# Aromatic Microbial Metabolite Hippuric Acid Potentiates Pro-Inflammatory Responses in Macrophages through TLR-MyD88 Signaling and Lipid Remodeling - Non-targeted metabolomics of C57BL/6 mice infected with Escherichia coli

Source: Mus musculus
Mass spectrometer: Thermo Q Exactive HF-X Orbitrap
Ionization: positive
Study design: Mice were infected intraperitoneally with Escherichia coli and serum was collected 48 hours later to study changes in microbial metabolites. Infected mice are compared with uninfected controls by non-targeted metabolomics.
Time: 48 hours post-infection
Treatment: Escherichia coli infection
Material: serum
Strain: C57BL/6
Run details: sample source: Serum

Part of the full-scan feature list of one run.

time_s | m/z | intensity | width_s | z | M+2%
107 | 481.313 | 8.1e5 | 12 | - | -
107 | 131.344 | 8.1e5 | 20 | - | -
107 | 502.330 | 8.0e5 | 17 | - | -
107 | 504.346 | 7.2e5 | 9 | - | -
107 | 142.085 | 7.0e5 | 20 | - | -
107 | 313.274 | 5.8e5 | 19 | - | -
107 | 566.325 | 5.5e5 | 11 | - | -
107 | 442.291 | 4.7e5 | 9 | - | -
107 | 71.072 | 4.6e5 | 12 | - | -
107 | 60.593 | 4.3e5 | 17 | - | -
108 | 58.263 | 6.8e6 | 20 | - | -
108 | 424.343 | 5.4e6 | 19 | - | -
108 | 58.039 | 3.6e6 | 13 | - | -
108 | 131.091 | 3.1e6 | 20 | - | -
108 | 131.093 | 2.7e6 | 20 | - | -
108 | 60.481 | 2.5e6 | 19 | - | -
108 | 60.482 | 2.2e6 | 18 | - | -
108 | 508.377 | 2.1e6 | 17 | - | -
108 | 63.148 | 1.8e6 | 19 | - | -
108 | 130.587 | 1.6e6 | 19 | - | -
108 | 548.373 | 1.6e6 | 18 | - | -
108 | 130.589 | 1.4e6 | 19 | - | -
108 | 58.150 | 1.1e6 | 17 | - | -
108 | 506.361 | 1.1e6 | 15 | - | -
108 | 136.084 | 9.7e5 | 17 | - | -
108 | 142.084 | 9.5e5 | 18 | - | -
108 | 136.085 | 8.1e5 | 19 | - | -
108 | 496.277 | 7.7e5 | 15 | - | -
108 | 496.405 | 6.8e5 | 17 | - | -
108 | 185.077 | 6.5e5 | 18 | - | -
108 | 184.070 | 5.0e5 | 20 | - | -
108 | 60.257 | 4.0e5 | 16 | - | -
108 | 142.336 | 3.0e5 | 8 | - | -
108 | 60.258 | 2.7e5 | 13 | - | -
109 | 58.039 | 3.8e6 | 19 | - | -
109 | 130.085 | 3.5e6 | 18 | - | -
109 | 57.927 | 2.6e6 | 18 | - | -
109 | 519.329 | 2.2e6 | 19 | - | -
109 | 480.346 | 1.2e6 | 16 | - | -
109 | 206.176 | 1.0e6 | 9 | - | -
109 | 130.336 | 9.6e5 | 16 | - | -
109 | 86.097 | 7.1e5 | 17 | - | -
109 | 63.260 | 5.0e5 | 20 | - | -
109 | 130.838 | 4.8e5 | 18 | - | -
109 | 130.840 | 3.8e5 | 16 | - | -
109 | 140.011 | 3.6e5 | 10 | - | -
110 | 496.313 | 2.5e6 | 11 | - | -
110 | 130.334 | 1.1e6 | 18 | - | -
110 | 256.132 | 8.9e5 | 10 | - | -
110 | 122.097 | 8.5e5 | 16 | - | -
110 | 422.327 | 7.1e5 | 20 | - | -
110 | 127.031 | 4.6e5 | 15 | - | -
110 | 654.334 | 3.8e5 | 16 | - | -
112 | 398.327 | 4.9e6 | 17 | - | -
112 | 130.084 | 3.8e6 | 18 | - | -
112 | 520.318 | 3.2e6 | 18 | 1 | -
112 | 57.926 | 3.0e6 | 18 | - | -
112 | 508.341 | 1.8e6 | 18 | 1 | -
112 | 98.985 | 1.1e6 | 28 | - | -
112 | 520.380 | 1.0e6 | 9 | - | -
112 | 520.436 | 6.6e5 | 16 | - | -
112 | 510.394 | 4.6e5 | 12 | - | -
112 | 166.087 | 4.0e5 | 12 | - | -
112 | 244.155 | 3.1e5 | 17 | - | -
113 | 55.259 | 5.6e6 | 16 | - | -
113 | 55.260 | 4.9e6 | 16 | - | -
113 | 104.107 | 3.8e6 | 12 | - | -
113 | 520.323 | 2.3e6 | 19 | - | -
113 | 124.334 | 2.0e6 | 16 | - | -
113 | 124.336 | 1.8e6 | 16 | - | -
113 | 86.097 | 1.1e6 | 7 | - | -
113 | 394.296 | 1.1e6 | 16 | - | -
113 | 420.260 | 9.6e5 | 12 | - | -
113 | 222.059 | 4.9e5 | 10 | - | -
113 | 127.032 | 4.6e5 | 15 | - | -
113 | 485.291 | 4.1e5 | 11 | - | -
114 | 372.312 | 5.8e6 | 15 | - | -
114 | 482.325 | 4.7e6 | 18 | 1 | -
114 | 482.362 | 3.7e6 | 11 | 1 | -
114 | 523.351 | 2.3e6 | 18 | - | -
114 | 478.331 | 1.9e6 | 12 | 1 | -
114 | 396.312 | 1.6e6 | 18 | 1 | -
114 | 208.097 | 1.5e6 | 8 | - | -
114 | 540.367 | 8.5e5 | 10 | - | -
114 | 443.357 | 6.2e5 | 8 | - | -
114 | 547.350 | 5.7e5 | 17 | - | -
114 | 492.310 | 5.4e5 | 11 | - | -
114 | 54.924 | 4.3e5 | 10 | - | -
114 | 386.327 | 3.3e5 | 6 | - | -
115 | 368.280 | 2.0e6 | 10 | - | -
115 | 496.307 | 1.3e6 | 13 | - | -
115 | 120.081 | 8.8e5 | 9 | - | -
115 | 509.381 | 6.5e5 | 11 | - | -
115 | 218.139 | 6.0e5 | 26 | - | -
115 | 199.097 | 4.6e5 | 9 | - | -
116 | 496.254 | 1.3e6 | 17 | - | -
116 | 343.296 | 6.6e5 | 6 | - | -
116 | 440.338 | 6.1e5 | 9 | - | -
116 | 54.924 | 3.8e5 | 11 | - | -
117 | 468.310 | 6.0e6 | 9 | 1 | -
117 | 212.150 | 2.9e6 | 7 | - | -
117 | 535.036 | 2.2e6 | 8 | 1 | -
117 | 442.354 | 1.7e6 | 9 | - | -
117 | 373.315 | 1.4e6 | 12 | - | -
117 | 416.338 | 1.2e6 | 7 | - | -
117 | 349.238 | 1.1e6 | 7 | - | -
117 | 156.139 | 1.0e6 | 21 | - | -
117 | 263.140 | 5.7e5 | 4 | - | -
117 | 496.386 | 4.9e5 | 7 | - | -
117 | 221.154 | 4.2e5 | 11 | - | -
117 | 356.280 | 4.1e5 | 23 | - | -
117 | 433.332 | 3.8e5 | 9 | - | -
117 | 121.065 | 3.0e5 | 55 | - | -
118 | 344.280 | 4.4e6 | 7 | 1 | -
118 | 512.336 | 2.9e6 | 4 | - | -
118 | 342.265 | 2.8e6 | 4 | - | -
118 | 402.213 | 2.3e6 | 4 | - | -
118 | 160.097 | 2.2e6 | 6 | - | -
118 | 414.322 | 1.9e6 | 8 | - | -
118 | 200.146 | 1.3e6 | 6 | - | -
118 | 426.323 | 1.2e6 | 3 | - | -
118 | 100.076 | 1.2e6 | 12 | - | -
118 | 184.170 | 1.1e6 | 7 | - | -
118 | 185.129 | 1.0e6 | 44 | - | -
118 | 355.264 | 6.3e5 | 8 | - | -
118 | 125.060 | 5.6e5 | 12 | - | -
118 | 369.284 | 5.2e5 | 8 | - | -
118 | 493.141 | 5.0e5 | 18 | - | -
118 | 412.307 | 4.3e5 | 6 | - | -
118 | 98.097 | 4.2e5 | 11 | - | -
118 | 256.851 | 4.0e5 | 16 | - | -
118 | 135.081 | 3.9e5 | 18 | - | -
118 | 332.872 | 3.3e5 | 11 | - | -
118 | 161.097 | 3.3e5 | 30 | - | -
119 | 114.092 | 5.6e6 | 56 | - | -
119 | 158.082 | 4.3e6 | 4 | - | -
119 | 316.249 | 3.9e6 | 4 | - | -
119 | 124.086 | 3.2e6 | 3 | - | -
119 | 266.152 | 2.9e6 | 3 | - | -
119 | 386.291 | 2.2e6 | 4 | - | -
119 | 314.233 | 2.2e6 | 3 | - | -
119 | 221.170 | 2.1e6 | 6 | - | -
119 | 115.087 | 2.0e6 | 4 | - | -
119 | 172.097 | 1.8e6 | 4 | - | -
119 | 174.113 | 1.7e6 | 30 | - | -
119 | 89.060 | 1.7e6 | 4 | - | -
119 | 251.103 | 1.7e6 | 3 | - | -
119 | 288.218 | 1.6e6 | 3 | - | -
119 | 302.216 | 1.6e6 | 4 | - | -
119 | 167.107 | 1.5e6 | 4 | - | -
119 | 143.082 | 1.3e6 | 6 | - | -
119 | 133.086 | 1.3e6 | 7 | - | -
119 | 138.092 | 1.1e6 | 6 | - | -
119 | 83.049 | 9.3e5 | 7 | - | -
119 | 185.083 | 8.7e5 | 4 | - | -
119 | 260.186 | 7.4e5 | 10 | - | -
119 | 216.124 | 7.1e5 | 7 | - | -
119 | 204.124 | 7.1e5 | 9 | - | -
119 | 144.066 | 7.1e5 | 11 | - | -
119 | 124.087 | 6.4e5 | 6 | - | -
119 | 185.118 | 5.9e5 | 7 | - | -
119 | 149.097 | 5.5e5 | 11 | - | -
119 | 188.092 | 5.2e5 | 4 | - | -
119 | 301.203 | 4.1e5 | 8 | - | -
119 | 228.124 | 3.6e5 | 8 | - | -
119 | 188.129 | 3.4e5 | 11 | - | -
119 | 128.107 | 3.1e5 | 12 | - | -
119 | 297.243 | 2.7e5 | 24 | - | -
120 | 59.061 | 2.1e6 | 171 | - | -
120 | 293.192 | 7.9e5 | 7 | - | -
120 | 213.094 | 6.5e5 | 8 | - | -
120 | 139.051 | 4.7e5 | 3 | - | -
120 | 156.991 | 3.5e5 | 11 | - | -
120 | 215.128 | 3.1e5 | 28 | - | -
120 | 324.202 | 2.8e5 | 10 | - | -
122 | 212.102 | 1.0e6 | 11 | - | -
123 | 224.129 | 3.0e6 | 15 | - | -
123 | 326.379 | 6.2e5 | 15 | 1 | -
123 | 329.006 | 4.4e5 | 171 | - | -
123 | 125.108 | 3.1e5 | 26 | - | -
123 | 102.128 | 3.0e5 | 17 | - | -
123 | 102.067 | 2.9e5 | 22 | - | -
123 | 85.076 | 2.8e5 | 20 | - | -
124 | 88.076 | 3.4e6 | 25 | - | -
124 | 122.082 | 1.9e6 | 13 | - | -
124 | 53.023 | 1.2e6 | 13 | - | -
124 | 53.024 | 9.7e5 | 13 | - | -
124 | 315.159 | 8.3e5 | 10 | - | -
124 | 142.117 | 4.9e5 | 15 | - | -
124 | 147.081 | 4.3e5 | 15 | - | -
124 | 574.318 | 3.8e5 | 17 | - | -
124 | 95.061 | 3.5e5 | 13 | - | -
124 | 529.256 | 3.1e5 | 16 | - | -
124 | 201.113 | 2.9e5 | 38 | - | -
124 | 423.184 | 2.8e5 | 7 | - | -
125 | 234.078 | 1.9e6 | 12 | - | -
125 | 112.087 | 7.3e5 | 13 | - | -
125 | 707.429 | 2.8e5 | 27 | - | -
126 | 111.067 | 3.0e5 | 16 | - | -
127 | 496.361 | 9.3e5 | 10 | - | -
128 | 330.171 | 4.4e5 | 72 | - | -
128 | 222.113 | 4.2e5 | 11 | - | -
128 | 99.081 | 2.9e5 | 40 | - | -
128 | 245.227 | 2.7e5 | 29 | - | -
128 | 75.056 | 2.7e5 | 18 | - | -
129 | 135.102 | 5.1e6 | 4 | - | -
129 | 253.155 | 6.1e5 | 59 | - | -
129 | 566.324 | 4.1e5 | 36 | - | -
129 | 171.138 | 3.0e5 | 11 | - | -
131 | 61.040 | 1.5e6 | 22 | - | -
132 | 114.092 | 4.4e6 | 29 | - | -
132 | 174.149 | 4.1e6 | 39 | - | -
132 | 327.009 | 4.2e5 | 171 | - | -
132 | 590.323 | 3.7e5 | 26 | - | -
134 | 123.056 | 3.0e6 | 6 | - | -
135 | 135.102 | 5.7e6 | 9 | - | -
135 | 284.295 | 3.1e5 | 50 | - | -
138 | 524.395 | 4.1e5 | 10 | - | -
138 | 520.371 | 2.9e5 | 25 | - | -
140 | 304.236 | 6.3e5 | 40 | - | -
140 | 520.363 | 6.1e5 | 22 | - | -
141 | 548.362 | 2.7e5 | 7 | - | -
142 | 496.252 | 3.6e5 | 8 | - | -
143 | 55.148 | 5.7e6 | 15 | - | -
143 | 135.102 | 5.5e6 | 4 | - | -
143 | 338.342 | 4.7e5 | 178 | - | -
143 | 534.297 | 3.1e5 | 25 | - | -
144 | 181.027 | 4.5e6 | 10 | - | -
144 | 520.323 | 6.7e5 | 19 | - | -
144 | 295.196 | 3.8e5 | 26 | - | -
145 | 205.087 | 3.5e5 | 60 | - | -
146 | 442.291 | 2.8e5 | 21 | - | -
148 | 524.394 | 4.4e5 | 8 | - | -
150 | 168.124 | 5.7e6 | 12 | - | -
150 | 221.170 | 2.7e6 | 30 | 2 | -
150 | 267.173 | 4.1e5 | 81 | - | -
150 | 280.264 | 2.9e5 | 25 | - | -
150 | 277.217 | 2.7e5 | 37 | - | -
151 | 104.107 | 3.5e6 | 11 | - | -
152 | 399.331 | 3.3e5 | 31 | - | -
152 | 383.219 | 3.2e5 | 38 | - | -
152 | 131.107 | 2.7e5 | 8 | - | -
153 | 496.362 | 1.4e6 | 17 | 1 | -
153 | 496.376 | 3.6e5 | 22 | - | -
153 | 275.169 | 2.6e5 | 16 | - | -
153 | 441.333 | 2.6e5 | 29 | - | -
154 | 194.082 | 4.5e6 | 12 | 1 | -
154 | 55.148 | 4.4e6 | 21 | - | -
154 | 246.207 | 4.3e6 | 26 | 1 | -
154 | 57.815 | 2.1e6 | 44 | - | -
154 | 239.149 | 2.0e6 | 152 | - | -
154 | 496.358 | 1.2e6 | 9 | 1 | -
154 | 520.364 | 7.9e5 | 53 | - | -
154 | 503.297 | 4.6e5 | 40 | - | -
154 | 528.300 | 3.6e5 | 31 | - | -
154 | 211.097 | 3.3e5 | 10 | - | -
155 | 152.100 | 7.9e5 | 36 | - | -
155 | 175.087 | 6.7e5 | 15 | - | -
155 | 147.056 | 3.8e5 | 88 | - | -
155 | 496.429 | 3.4e5 | 37 | - | -
156 | 181.027 | 4.8e6 | 16 | - | -
156 | 272.186 | 1.0e6 | 25 | - | -
157 | 546.347 | 7.6e5 | 52 | - | -
157 | 79.021 | 3.6e5 | 28 | - | -
157 | 192.069 | 3.6e5 | 17 | - | -
157 | 115.095 | 3.4e5 | 186 | - | -
157 | 462.148 | 3.0e5 | 41 | - | -
159 | 136.113 | 6.0e5 | 11 | - | -
159 | 248.223 | 5.5e5 | 21 | - | -
159 | 479.297 | 4.6e5 | 32 | - | -
159 | 416.338 | 3.8e5 | 16 | - | -
159 | 173.165 | 2.9e5 | 155 | - | -
159 | 385.275 | 2.8e5 | 39 | - | -
159 | 400.245 | 2.7e5 | 121 | - | -
160 | 212.150 | 1.9e6 | 218 | - | -
160 | 83.061 | 1.5e6 | 28 | - | -
160 | 468.310 | 1.5e6 | 29 | 1 | -
160 | 523.351 | 6.2e5 | 27 | - | -
160 | 483.328 | 5.4e5 | 18 | - | -
160 | 520.323 | 5.2e5 | 8 | - | -
160 | 508.377 | 5.1e5 | 46 | - | -
160 | 371.299 | 4.8e5 | 11 | - | -
160 | 399.252 | 4.7e5 | 150 | - | -
160 | 496.250 | 3.6e5 | 27 | - | -
160 | 236.114 | 2.7e5 | 39 | - | -
161 | 104.107 | 5.9e6 | 26 | 1 | -
161 | 55.148 | 5.8e6 | 29 | - | -
161 | 149.118 | 1.8e6 | 67 | - | -
161 | 256.176 | 1.0e6 | 115 | - | -
161 | 166.144 | 9.5e5 | 49 | - | -
161 | 344.280 | 8.6e5 | 21 | - | -
161 | 342.265 | 8.2e5 | 9 | - | -
161 | 86.097 | 7.5e5 | 16 | - | -
161 | 122.097 | 5.6e5 | 12 | - | -
161 | 143.082 | 5.0e5 | 53 | - | -
161 | 155.071 | 5.0e5 | 34 | - | -
161 | 414.322 | 4.5e5 | 13 | - | -
161 | 500.278 | 3.9e5 | 25 | - | -
161 | 183.113 | 3.5e5 | 16 | - | -
161 | 332.186 | 3.4e5 | 160 | - | -
161 | 365.208 | 3.3e5 | 20 | - | -
161 | 127.112 | 3.1e5 | 44 | - | -
161 | 240.153 | 2.8e5 | 24 | - | -
162 | 124.086 | 4.3e6 | 6 | - | -
162 | 402.213 | 2.3e6 | 6 | - | -
162 | 316.249 | 2.2e6 | 4 | 1 | -
162 | 502.294 | 1.8e6 | 44 | - | -
162 | 167.107 | 1.8e6 | 7 | - | -
162 | 478.294 | 1.6e6 | 30 | - | -
162 | 185.083 | 1.2e6 | 4 | - | -
162 | 426.322 | 1.2e6 | 7 | - | -
162 | 310.178 | 9.0e5 | 6 | - | -
162 | 203.128 | 8.5e5 | 7 | - | -
162 | 368.280 | 7.6e5 | 17 | - | -
162 | 110.051 | 7.5e5 | 4 | - | -
162 | 512.336 | 6.9e5 | 11 | - | -
162 | 101.070 | 6.3e5 | 3 | - | -
162 | 220.155 | 5.9e5 | 3 | - | -
162 | 412.307 | 4.6e5 | 6 | - | -
162 | 482.125 | 4.5e5 | 9 | - | -
162 | 442.354 | 4.3e5 | 24 | - | -
162 | 228.124 | 3.9e5 | 17 | - | -
162 | 75.332 | 3.6e5 | 9 | - | -
162 | 198.113 | 2.8e5 | 27 | - | -
163 | 50.544 | 5.3e6 | 6 | - | -
163 | 300.199 | 5.3e6 | 6 | 1 | -
163 | 526.294 | 5.1e6 | 45 | - | -
163 | 50.545 | 4.4e6 | 6 | - | -
163 | 190.050 | 4.3e6 | 4 | - | -
163 | 150.059 | 4.1e6 | 4 | - | -
163 | 302.215 | 3.1e6 | 4 | - | -
163 | 229.155 | 2.8e6 | 7 | 1 | -
163 | 86.060 | 2.7e6 | 6 | - | -
163 | 203.179 | 2.4e6 | 6 | - | -
163 | 314.233 | 2.1e6 | 6 | - | -
163 | 148.061 | 2.1e6 | 4 | - | -
163 | 148.043 | 2.0e6 | 4 | - | -
163 | 386.291 | 1.7e6 | 6 | 1 | -
163 | 161.093 | 1.4e6 | 6 | - | -
163 | 360.275 | 1.3e6 | 4 | - | -
163 | 196.064 | 1.2e6 | 4 | - | -
163 | 358.259 | 1.2e6 | 6 | - | -
163 | 124.053 | 1.1e6 | 4 | - | -
163 | 416.251 | 8.9e5 | 3 | - | -
163 | 388.307 | 8.3e5 | 7 | - | -
163 | 76.040 | 7.9e5 | 3 | - | -
163 | 384.275 | 7.2e5 | 4 | - | -
163 | 80.050 | 7.2e5 | 8 | - | -
163 | 85.065 | 7.0e5 | 3 | - | -
163 | 50.795 | 6.9e5 | 6 | - | -
163 | 174.056 | 6.2e5 | 4 | - | -
163 | 185.118 | 6.0e5 | 8 | - | -
163 | 50.796 | 5.9e5 | 6 | - | -
163 | 480.310 | 5.6e5 | 35 | - | -
163 | 149.097 | 5.6e5 | 7 | - | -
163 | 203.019 | 5.4e5 | 6 | - | -
163 | 246.188 | 5.1e5 | 15 | - | -
163 | 313.176 | 5.1e5 | 142 | - | -
163 | 201.347 | 4.9e5 | 9 | - | -
163 | 223.170 | 4.6e5 | 11 | - | -
163 | 94.065 | 4.6e5 | 8 | - | -
163 | 107.071 | 4.1e5 | 130 | - | -
163 | 209.154 | 4.1e5 | 12 | - | -
163 | 539.043 | 3.8e5 | 4 | - | -
163 | 128.107 | 3.2e5 | 21 | - | -
163 | 128.071 | 2.8e5 | 19 | - | -
163 | 267.160 | 2.7e5 | 12 | - | -
164 | 147.077 | 5.9e6 | 4 | - | -
164 | 288.218 | 5.4e6 | 4 | - | -
164 | 154.050 | 4.0e6 | 6 | - | -
164 | 209.118 | 2.8e6 | 6 | - | -
164 | 462.198 | 2.8e6 | 3 | 1 | -
164 | 152.071 | 2.5e6 | 7 | - | -
164 | 215.140 | 2.4e6 | 8 | - | -
164 | 188.071 | 2.2e6 | 3 | - | -
164 | 251.128 | 1.9e6 | 6 | - | -
164 | 276.200 | 1.5e6 | 4 | - | -
164 | 201.103 | 1.4e6 | 4 | - | -
164 | 136.040 | 1.4e6 | 6 | - | -
164 | 159.092 | 1.4e6 | 3 | - | -
164 | 84.081 | 1.4e6 | 7 | - | -
164 | 130.087 | 1.3e6 | 56 | - | -
164 | 232.119 | 1.3e6 | 11 | - | -
164 | 130.066 | 1.0e6 | 6 | - | -
164 | 177.066 | 9.2e5 | 3 | - | -
164 | 286.202 | 8.7e5 | 7 | - | -
164 | 172.097 | 8.0e5 | 13 | - | -
164 | 124.097 | 7.8e5 | 38 | - | -
164 | 257.158 | 6.7e5 | 4 | - | -
164 | 161.133 | 5.5e5 | 6 | - | -
164 | 179.144 | 5.5e5 | 4 | - | -
164 | 330.228 | 3.5e5 | 8 | - | -
164 | 189.164 | 2.7e5 | 8 | - | -
164 | 275.107 | 2.6e5 | 10 | - | -
165 | 135.102 | 6.7e6 | 8 | - | -
165 | 243.108 | 2.2e6 | 4 | - | -
165 | 231.135 | 1.9e6 | 6 | - | -
165 | 687.882 | 1.8e6 | 6 | 2 | -
165 | 204.124 | 1.8e6 | 6 | - | -
165 | 168.066 | 1.5e6 | 6 | - | -
